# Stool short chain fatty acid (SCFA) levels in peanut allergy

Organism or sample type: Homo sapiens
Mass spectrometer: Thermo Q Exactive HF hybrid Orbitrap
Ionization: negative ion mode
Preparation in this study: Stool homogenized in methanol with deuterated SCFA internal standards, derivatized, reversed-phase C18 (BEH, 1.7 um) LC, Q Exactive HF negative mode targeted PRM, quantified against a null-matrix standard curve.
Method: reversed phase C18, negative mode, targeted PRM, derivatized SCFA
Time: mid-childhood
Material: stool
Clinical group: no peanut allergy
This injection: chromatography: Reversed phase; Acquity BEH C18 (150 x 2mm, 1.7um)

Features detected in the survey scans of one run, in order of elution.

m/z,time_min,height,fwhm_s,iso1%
397.205,9.43,6.5e3,2,-
352.912,9.43,6.4e3,4,-
243.956,9.43,7.9e3,3,-
162.892,9.43,7.3e3,2,-
355.195,9.43,6.4e3,9,-
169.833,9.43,6.1e3,2,-
313.880,9.43,6.1e3,5,-
383.207,9.44,2.5e4,3,22
337.202,9.44,1.7e4,4,-
368.086,9.45,1.9e4,3,-
363.094,9.45,1.8e4,2,-
336.075,9.45,1.3e4,3,-
345.170,9.45,9.0e3,4,-
339.908,9.45,7.6e3,10,-
181.937,9.45,7.2e3,7,-
415.137,9.46,2.0e4,2,-
439.140,9.46,1.9e4,6,-
165.893,9.46,1.1e4,12,-
307.890,9.46,8.6e3,12,-
320.903,9.46,8.0e3,12,-
297.060,9.46,7.3e3,4,-
310.156,9.46,7.0e3,5,-
182.920,9.46,7.0e3,8,-
330.899,9.46,1.7e4,13,-
444.891,9.46,8.2e3,4,-
265.030,9.46,7.0e3,10,-
169.050,9.46,6.5e3,3,-
183.026,9.46,6.1e3,3,-
227.128,9.47,1.3e4,4,-
305.917,9.47,9.0e3,12,-
353.200,9.47,9.0e3,5,-
328.166,9.47,1.3e4,5,-
358.860,9.47,1.2e4,11,-
255.123,9.47,9.3e3,1,-
495.098,9.47,7.0e3,2,-
323.168,9.48,1.1e4,11,-
333.015,9.49,2.5e4,1,-
442.003,9.50,2.7e4,4,-
409.035,9.50,2.7e4,5,-
277.178,9.50,2.2e4,2,-
315.139,9.50,2.2e4,2,-
314.873,9.50,2.1e4,13,-
473.173,9.50,1.5e4,3,-
244.947,9.50,2.3e4,5,-
339.019,9.50,2.2e4,4,-
154.917,9.50,2.1e4,4,-
227.966,9.50,1.9e4,5,-
174.996,9.50,1.9e4,7,-
228.963,9.50,1.7e4,10,-
229.873,9.50,1.6e4,4,-
405.060,9.50,1.5e4,3,-
450.037,9.50,1.1e4,4,-
319.048,9.51,2.4e4,4,-
174.914,9.51,2.1e4,6,-
250.964,9.51,1.9e4,5,-
218.981,9.51,1.7e4,5,-
277.014,9.52,2.3e4,4,-
223.127,9.52,2.2e4,4,-
327.043,9.52,1.8e4,4,-
427.858,9.52,1.7e4,4,-
229.144,9.52,1.6e4,7,-
152.045,9.52,1.6e4,3,-
327.139,9.52,1.5e4,3,-
376.013,9.52,2.1e4,4,-
354.119,9.52,2.0e4,4,-
298.943,9.52,1.8e4,11,-
246.964,9.53,1.7e4,8,-
150.982,9.53,1.6e4,3,-
340.008,9.53,2.4e4,5,-
321.046,9.53,2.3e4,5,-
194.056,9.53,2.3e4,44,-
333.015,9.53,1.1e4,2,-
215.009,9.54,2.6e4,2,-
240.190,9.54,1.8e4,2,-
353.200,9.54,1.7e4,11,-
379.119,9.54,2.8e4,9,-
173.117,9.54,2.3e4,9,-
383.135,9.54,1.1e4,2,-
342.947,9.54,8.3e3,14,-
279.085,9.55,1.3e4,11,-
224.543,9.55,1.1e4,1,-
178.814,9.55,1.1e4,6,-
363.869,9.55,9.8e3,45,-
239.934,9.55,8.0e3,7,-
327.191,9.55,7.8e3,4,-
297.060,9.55,1.6e4,3,-
425.125,9.55,7.2e3,6,-
381.135,9.56,1.5e4,5,-
273.134,9.56,9.5e3,4,-
179.902,9.56,9.0e3,32,-
231.087,9.56,7.3e3,2,-
239.059,9.56,2.2e4,2,-
444.890,9.56,9.2e3,3,-
271.155,9.56,7.6e3,13,-
182.920,9.56,7.1e3,11,-
328.894,9.57,7.9e3,5,-
215.128,9.57,1.7e4,21,-
402.898,9.57,8.9e3,2,-
164.045,9.57,6.3e3,2,-
329.126,9.58,1.5e4,3,-
273.918,9.58,9.8e3,75,-
187.873,9.58,8.7e3,30,-
162.892,9.58,6.6e3,6,-
336.175,9.58,1.3e4,5,-
190.946,9.58,1.2e4,21,-
218.934,9.58,8.9e3,3,-
259.118,9.58,6.6e3,2,-
187.060,9.58,6.6e3,2,-
174.914,9.59,1.2e4,2,-
180.930,9.59,7.8e3,2,-
242.176,9.59,7.4e3,12,-
292.986,9.59,6.8e3,3,-
322.904,9.59,6.6e3,3,-
197.939,9.59,2.1e4,32,-
248.909,9.59,1.1e4,7,-
309.132,9.59,9.6e3,8,-
325.901,9.59,7.9e3,22,-
286.969,9.59,7.8e3,16,-
426.848,9.59,7.0e3,17,-
315.144,9.59,6.9e3,6,-
195.040,9.59,6.7e3,9,-
323.149,9.60,1.3e4,6,-
355.195,9.60,8.9e3,30,-
385.132,9.60,7.4e3,8,-
287.129,9.60,6.9e3,3,-
363.124,9.60,8.8e3,6,-
337.889,9.60,6.5e3,4,-
411.133,9.60,6.1e3,2,-
288.858,9.61,6.7e3,3,-
342.146,9.62,1.7e4,10,-
339.908,9.62,9.9e3,5,-
198.922,9.62,6.6e3,4,-
197.154,9.62,1.7e4,8,-
269.139,9.62,1.1e4,9,-
432.865,9.62,9.0e3,34,-
388.878,9.62,7.9e3,7,-
383.207,9.62,6.9e3,6,-
399.919,9.62,6.4e3,10,-
241.891,9.63,1.8e4,47,-
248.899,9.63,1.1e4,29,-
241.882,9.63,1.0e4,67,-
196.943,9.63,9.5e3,40,-
169.833,9.63,8.7e3,13,-
171.980,9.63,8.6e3,4,-
168.919,9.63,6.9e3,6,-
212.100,9.63,6.8e3,4,-
288.914,9.63,6.7e3,3,-
369.174,9.63,6.4e3,6,-
345.155,9.63,1.9e4,5,-
438.278,9.63,1.8e4,12,-
254.920,9.63,1.0e4,3,-
261.099,9.63,8.5e3,2,-
185.081,9.63,8.1e3,37,-
389.891,9.63,6.5e3,2,-
234.157,9.64,8.3e3,11,-
243.159,9.64,7.4e3,4,-
316.896,9.64,7.2e3,24,-
199.939,9.64,6.6e3,5,-
199.097,9.64,8.8e3,56,-
285.134,9.64,8.2e3,7,-
350.923,9.64,6.4e3,2,-
233.946,9.64,7.9e3,11,-
259.191,9.64,7.2e3,7,-
318.061,9.64,6.8e3,3,-
187.941,9.65,7.2e3,8,-
164.045,9.65,6.3e3,15,-
229.900,9.65,6.1e3,2,-
365.888,9.65,7.5e3,6,-
423.146,9.66,1.1e4,16,-
268.191,9.66,9.4e3,3,-
379.233,9.66,8.4e3,35,-
458.861,9.66,6.7e3,4,-
308.156,9.67,8.9e3,11,-
387.148,9.67,7.9e3,2,-
198.922,9.67,6.5e3,3,-
320.903,9.68,9.2e3,30,-
154.995,9.68,7.1e3,10,-
283.085,9.68,6.8e3,18,-
403.878,9.68,6.3e3,4,-
259.909,9.68,6.2e3,6,-
244.985,9.68,6.8e3,8,-
156.065,9.68,6.7e3,2,-
309.099,9.68,1.6e4,3,-
440.132,9.68,8.7e3,3,-
381.088,9.68,7.7e3,2,-
318.092,9.69,2.4e4,3,-
377.197,9.69,7.7e3,1,-
357.154,9.69,7.5e3,5,-
181.086,9.69,2.0e4,9,-
315.073,9.69,1.3e4,2,-
331.191,9.69,8.3e3,2,-
313.175,9.69,7.2e3,6,-
399.178,9.69,6.7e3,2,-
265.030,9.69,6.6e3,7,-
181.931,9.69,6.4e3,6,-
297.243,9.70,2.5e4,11,-
242.874,9.70,1.5e4,8,-
325.166,9.70,1.4e4,5,-
327.191,9.70,1.2e4,10,-
281.137,9.70,8.3e3,1,-
